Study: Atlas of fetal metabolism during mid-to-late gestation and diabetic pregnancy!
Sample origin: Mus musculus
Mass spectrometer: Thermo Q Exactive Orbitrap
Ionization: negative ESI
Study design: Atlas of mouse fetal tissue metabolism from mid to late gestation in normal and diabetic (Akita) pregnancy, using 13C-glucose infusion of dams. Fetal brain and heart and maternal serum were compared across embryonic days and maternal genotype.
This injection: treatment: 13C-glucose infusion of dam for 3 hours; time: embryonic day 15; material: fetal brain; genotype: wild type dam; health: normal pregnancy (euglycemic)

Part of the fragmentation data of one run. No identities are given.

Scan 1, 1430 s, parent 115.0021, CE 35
60.9037: 45 | 68.9943: 115 |
71.0124: 1000 | 71.0488: 130

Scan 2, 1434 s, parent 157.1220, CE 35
60.9742: 21 | 111.9618: 24 |
113.0592: 106 | 157.1221: 1000

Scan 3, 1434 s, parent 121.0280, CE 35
93.0334: 119 | 94.9916: 991 |
118.8788: 103 | 121.0281: 1000

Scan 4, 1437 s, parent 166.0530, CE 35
68.9943: 65 | 79.9558: 354 |
80.9637: 24 | 122.9661: 7 |
166.0530: 1000

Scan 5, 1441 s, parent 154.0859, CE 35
59.0125: 63 | 113.8589: 55 |
113.8825: 57 | 127.0750: 70 |
154.0860: 1000

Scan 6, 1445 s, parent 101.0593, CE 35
57.0331: 959 | 59.0124: 1000 |
59.0235: 436 | 59.0487: 236

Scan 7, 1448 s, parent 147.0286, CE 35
70.0743: 542 | 87.0073: 767 |
129.0178: 686 | 147.0288: 1000

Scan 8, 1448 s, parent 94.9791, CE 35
76.9685: 1000 | 94.9791: 485

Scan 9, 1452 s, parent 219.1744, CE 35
219.0844: 10 | 219.1158: 9 |
219.1330: 5 | 219.1745: 1000 |
219.2530: 10

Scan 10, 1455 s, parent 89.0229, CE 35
50.7723: 38 | 54.3746: 43 |
68.2735: 37 | 73.0101: 54 |
86.4665: 40 | 89.0230: 1000

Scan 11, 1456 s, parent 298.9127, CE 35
207.0997: 42 | 214.9134: 154 |
232.9237: 145 | 280.8727: 73 |
280.9025: 1000 | 298.9132: 105

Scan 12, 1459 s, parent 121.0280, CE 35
93.0329: 172 | 94.9915: 510 |
121.0279: 1000

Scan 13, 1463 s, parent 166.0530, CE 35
68.9943: 59 | 79.9558: 351 |
80.9637: 25 | 166.0530: 1000

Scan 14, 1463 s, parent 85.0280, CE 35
50.5753: 75 | 63.3481: 94 |
85.0279: 1000

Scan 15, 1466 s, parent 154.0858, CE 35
54.9740: 41 | 57.9065: 46 |
85.0544: 51 | 127.0759: 68 |
154.0860: 1000

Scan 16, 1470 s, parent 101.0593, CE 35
57.0332: 1000 | 59.0124: 975 |
59.0235: 239 | 59.0488: 325

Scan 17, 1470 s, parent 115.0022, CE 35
57.0149: 42 | 59.0124: 67 |
68.9941: 125 | 71.0124: 1000 |
71.0487: 141 | 103.8465: 49 |
115.0022: 93

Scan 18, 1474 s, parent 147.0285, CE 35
76.5703: 613 | 77.4708: 502 |
82.5638: 551 | 88.2216: 541 |
89.8849: 694 | 97.2840: 591 |
114.2632: 630 | 131.2841: 588 |
147.0274: 1000

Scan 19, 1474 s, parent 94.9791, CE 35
76.9685: 1000 | 94.9791: 519

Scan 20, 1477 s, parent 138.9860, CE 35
50.5912: 82 | 56.4179: 96 |
65.6117: 90 | 67.5875: 96 |
72.7546: 92 | 73.0281: 159 |
78.9575: 539 | 81.3280: 91 |
86.2563: 93 | 86.8565: 95 |
91.2423: 149 | 113.9336: 1000 |
115.4769: 94

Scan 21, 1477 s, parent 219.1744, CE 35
219.0841: 11 | 219.1161: 8 |
219.1745: 1000 | 219.2092: 16 |
219.2527: 10 | 219.2746: 6

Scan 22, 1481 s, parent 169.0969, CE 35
54.0425: 23 | 71.0124: 83 |
82.0282: 32 | 125.0957: 56 |
163.1462: 21 | 169.0969: 1000

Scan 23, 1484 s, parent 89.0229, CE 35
59.0124: 75 | 73.0098: 86 |
89.0229: 1000

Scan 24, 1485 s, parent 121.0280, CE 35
62.0435: 81 | 63.9519: 78 |
75.9746: 76 | 93.0329: 108 |
94.9915: 412 | 121.0280: 1000

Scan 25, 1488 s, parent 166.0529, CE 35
68.9943: 72 | 79.9558: 369 |
80.9637: 29 | 122.9659: 8 |
166.0529: 1000

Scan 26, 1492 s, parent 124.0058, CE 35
54.9542: 247 | 79.9557: 403 |
81.0816: 240 | 89.0860: 270 |
124.0056: 1000

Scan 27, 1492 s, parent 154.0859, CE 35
65.8451: 46 | 66.6180: 51 |
68.5456: 44 | 70.2010: 53 |
91.2427: 68 | 94.4705: 48 |
109.0917: 47 | 141.2908: 49 |
143.6538: 55 | 154.0860: 1000

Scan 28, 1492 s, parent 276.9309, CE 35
50.8289: 21 | 51.8422: 26 |
65.6237: 24 | 70.3400: 23 |
78.6734: 24 | 80.5960: 30 |
91.2425: 43 | 117.5148: 27 |
242.4421: 29 | 258.9203: 294 |
276.9308: 1000

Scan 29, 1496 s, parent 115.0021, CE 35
59.0124: 51 | 68.9944: 104 |
71.0124: 1000 | 71.0491: 125 |
84.9210: 37 | 115.0027: 70

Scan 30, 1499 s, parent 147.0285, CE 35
79.0599: 842 | 84.9104: 789 |
147.0275: 1000

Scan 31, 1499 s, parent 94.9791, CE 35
76.9685: 1000 | 94.9791: 540

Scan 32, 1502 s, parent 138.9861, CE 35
60.9917: 184 | 73.0280: 319 |
78.9574: 811 | 113.0071: 193 |
113.9335: 1000

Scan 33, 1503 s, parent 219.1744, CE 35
219.0904: 12 | 219.1159: 9 |
219.1398: 13 | 219.1745: 1000 |
219.2184: 11 | 219.2695: 10

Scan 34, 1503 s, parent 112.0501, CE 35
58.4346: 30 | 62.1327: 28 |
67.6059: 29 | 68.9942: 379 |
69.6811: 35 | 83.2679: 36 |
87.0620: 32 | 112.0502: 1000

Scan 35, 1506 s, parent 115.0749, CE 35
53.8975: 34 | 54.9972: 33 |
68.9945: 82 | 71.0123: 1000 |
71.0487: 77 | 115.0751: 356

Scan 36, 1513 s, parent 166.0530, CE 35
68.9943: 56 | 79.9558: 349 |
80.9637: 26 | 122.9660: 8 |
166.0529: 1000

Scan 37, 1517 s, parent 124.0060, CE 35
79.9560: 651 | 105.0345: 397 |
124.0058: 1000

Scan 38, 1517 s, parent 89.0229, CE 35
63.9389: 33 | 71.0127: 41 |
73.0103: 61 | 82.9008: 38 |
89.0230: 1000

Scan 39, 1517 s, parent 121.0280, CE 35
59.0821: 84 | 65.0198: 78 |
71.0645: 69 | 79.9558: 118 |
94.9915: 307 | 121.0280: 1000

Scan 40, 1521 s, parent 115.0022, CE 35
59.0124: 56 | 61.9465: 47 |
63.0485: 40 | 68.9943: 106 |
71.0124: 1000 | 71.0487: 109 |
76.0233: 42 | 102.0975: 43 |
115.0019: 86

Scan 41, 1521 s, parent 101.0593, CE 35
57.0331: 675 | 59.0124: 1000 |
59.0237: 337 | 60.3785: 103

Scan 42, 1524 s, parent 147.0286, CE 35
64.9393: 622 | 147.0278: 1000

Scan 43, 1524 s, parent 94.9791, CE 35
76.9685: 1000 | 94.9791: 588

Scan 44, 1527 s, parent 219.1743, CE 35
219.0910: 12 | 219.1157: 8 |
219.1745: 1000 | 219.2115: 7 |
219.2174: 9 | 219.2472: 5 |
219.2705: 8

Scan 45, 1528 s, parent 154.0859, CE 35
76.8757: 51 | 85.0029: 75 |
127.0248: 96 | 139.1024: 51 |
152.1144: 50 | 154.0860: 1000

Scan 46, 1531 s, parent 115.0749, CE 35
57.0762: 45 | 60.9708: 48 |
68.9942: 149 | 71.0124: 1000 |
71.0486: 114 | 80.8943: 49 |
115.0749: 327

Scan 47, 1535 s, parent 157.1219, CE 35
113.0591: 121 | 145.8165: 28 |
149.1784: 25 | 157.1221: 1000

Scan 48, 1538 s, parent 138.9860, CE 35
73.0280: 696 | 78.9576: 729 |
87.0774: 231 | 113.9335: 1000 |
118.8729: 243

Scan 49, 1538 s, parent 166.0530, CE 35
68.9943: 61 | 79.9558: 356 |
80.9636: 31 | 122.9659: 7 |
166.0529: 1000

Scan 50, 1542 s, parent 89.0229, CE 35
59.0125: 44 | 60.9915: 34 |
73.0102: 55 | 89.0229: 1000

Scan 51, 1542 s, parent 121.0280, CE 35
51.9212: 94 | 64.0311: 93 |
79.9559: 120 | 93.0332: 206 |
94.9920: 295 | 103.9826: 110 |
121.0281: 1000

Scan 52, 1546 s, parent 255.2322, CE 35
254.9088: 10 | 255.1187: 12 |
255.1891: 20 | 255.2320: 1000

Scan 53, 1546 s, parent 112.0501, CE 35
68.9943: 504 | 84.4497: 39 |
112.0502: 1000

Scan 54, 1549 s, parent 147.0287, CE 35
54.2276: 666 | 55.9524: 589 |
59.4229: 646 | 89.5098: 657 |
90.3730: 678 | 91.7039: 682 |
103.3806: 630 | 103.4213: 819 |
136.5180: 715 | 147.0284: 1000

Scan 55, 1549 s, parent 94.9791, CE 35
76.9685: 1000 | 94.9791: 646

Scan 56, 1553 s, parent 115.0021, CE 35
68.9942: 100 | 71.0124: 1000 |
71.0487: 74 | 103.9251: 43 |
115.0022: 77

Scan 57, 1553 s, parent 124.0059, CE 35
56.9944: 430 | 72.0069: 261 |
76.9135: 255 | 79.9554: 398 |
124.0056: 1000

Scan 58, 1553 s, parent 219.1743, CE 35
219.0870: 12 | 219.1291: 11 |
219.1745: 1000 | 219.2095: 18 |
219.2495: 8

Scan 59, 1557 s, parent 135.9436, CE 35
94.9790: 25 | 109.9406: 1000 |
135.9436: 739

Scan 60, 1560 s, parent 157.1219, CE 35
90.9699: 50 | 108.0349: 23 |
113.0592: 88 | 157.1220: 1000

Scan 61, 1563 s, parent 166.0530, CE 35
68.9943: 72 | 79.9558: 407 |
80.9636: 39 | 166.0529: 1000

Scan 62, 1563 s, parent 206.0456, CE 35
79.9559: 62 | 84.9003: 20 |
166.0529: 1000 | 167.0565: 22

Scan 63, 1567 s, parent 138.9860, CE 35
73.0279: 370 | 78.9575: 985 |
113.9337: 1000 | 121.9121: 231

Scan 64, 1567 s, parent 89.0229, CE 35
58.0303: 42 | 89.0229: 1000

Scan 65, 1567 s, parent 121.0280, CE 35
52.8191: 71 | 55.7683: 75 |
60.5868: 73 | 62.7321: 74 |
66.6776: 80 | 76.8150: 80 |
91.2425: 86 | 94.9916: 250 |
121.0282: 1000

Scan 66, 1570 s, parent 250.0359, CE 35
79.9560: 22 | 166.0529: 1000 |
210.0730: 22

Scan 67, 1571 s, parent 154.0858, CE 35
50.4158: 54 | 68.5754: 55 |
74.3943: 66 | 89.4100: 65 |
127.0255: 121 | 129.5082: 62 |
154.0860: 1000

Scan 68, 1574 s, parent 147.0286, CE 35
52.9548: 503 | 87.0074: 591 |
95.9910: 563 | 111.0057: 579 |
147.0276: 1000

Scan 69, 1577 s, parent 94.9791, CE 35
76.9685: 1000 | 94.9791: 771

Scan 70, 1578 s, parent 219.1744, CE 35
219.0865: 14 | 219.1157: 8 |
219.1305: 7 | 219.1745: 1000 |
219.2511: 7

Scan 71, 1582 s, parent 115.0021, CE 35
59.0122: 55 | 68.9942: 183 |
71.0123: 1000 | 71.0487: 81 |
99.9247: 52 | 115.0021: 114

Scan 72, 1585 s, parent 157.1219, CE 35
90.9698: 66 | 113.0593: 153 |
127.1291: 27 | 157.1221: 1000

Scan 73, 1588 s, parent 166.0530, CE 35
68.9943: 52 | 79.9558: 329 |
80.9637: 28 | 122.9661: 10 |
166.0529: 1000

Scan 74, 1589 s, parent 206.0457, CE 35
79.9559: 50 | 166.0530: 1000

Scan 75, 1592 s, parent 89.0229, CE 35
70.9574: 35 | 71.0122: 51 |
73.0100: 54 | 85.8889: 33 |
89.0229: 1000

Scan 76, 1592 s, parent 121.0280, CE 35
60.5808: 85 | 63.3244: 81 |
76.7423: 82 | 93.0332: 166 |
94.9914: 244 | 95.5153: 92 |
121.0280: 1000

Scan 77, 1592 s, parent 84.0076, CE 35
58.2469: 938 | 75.1286: 981 |
75.4677: 1000

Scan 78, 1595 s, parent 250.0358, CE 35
79.9560: 21 | 166.0529: 1000 |
166.0743: 22

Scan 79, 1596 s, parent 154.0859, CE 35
64.0147: 83 | 117.8893: 96 |
127.0249: 125 | 147.8470: 113 |
154.0862: 1000

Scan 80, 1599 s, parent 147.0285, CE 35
50.8627: 745 | 55.3642: 717 |
59.0123: 999 | 91.2199: 739 |
95.5110: 780 | 99.1444: 798 |
101.3793: 801 | 105.3487: 730 |
113.1691: 891 | 147.0280: 1000

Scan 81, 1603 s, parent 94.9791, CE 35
76.9685: 1000 | 94.9791: 743

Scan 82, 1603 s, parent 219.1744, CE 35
219.0971: 6 | 219.1172: 5 |
219.1321: 6 | 219.1745: 1000 |
219.2199: 6 | 219.2618: 13

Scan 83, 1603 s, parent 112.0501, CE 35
59.2637: 30 | 59.5820: 34 |
63.4502: 28 | 68.9943: 327 |
91.1858: 36 | 112.0501: 1000

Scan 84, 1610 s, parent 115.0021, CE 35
59.0124: 47 | 68.9942: 73 |
71.0124: 1000 | 71.0485: 102 |
115.0022: 57

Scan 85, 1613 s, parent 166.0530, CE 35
68.9942: 54 | 79.9558: 338 |
80.9637: 29 | 122.9661: 14 |
140.9763: 7 | 166.0529: 1000

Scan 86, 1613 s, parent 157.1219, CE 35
62.0098: 22 | 90.9699: 73 |
95.0487: 24 | 113.0592: 105 |
119.1292: 28 | 157.1220: 1000

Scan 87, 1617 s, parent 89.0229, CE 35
59.0124: 38 | 73.0100: 78 |
89.0229: 1000

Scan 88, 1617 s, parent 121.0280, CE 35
79.9559: 104 | 93.0331: 131 |
94.9915: 234 | 121.0281: 1000

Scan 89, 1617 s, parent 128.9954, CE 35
56.0052: 18 | 58.9924: 804 |
68.9943: 607 | 85.0280: 81 |
128.9953: 1000

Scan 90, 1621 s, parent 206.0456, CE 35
79.9559: 60 | 166.0320: 22 |
166.0529: 1000

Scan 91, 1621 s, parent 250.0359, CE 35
166.0529: 1000
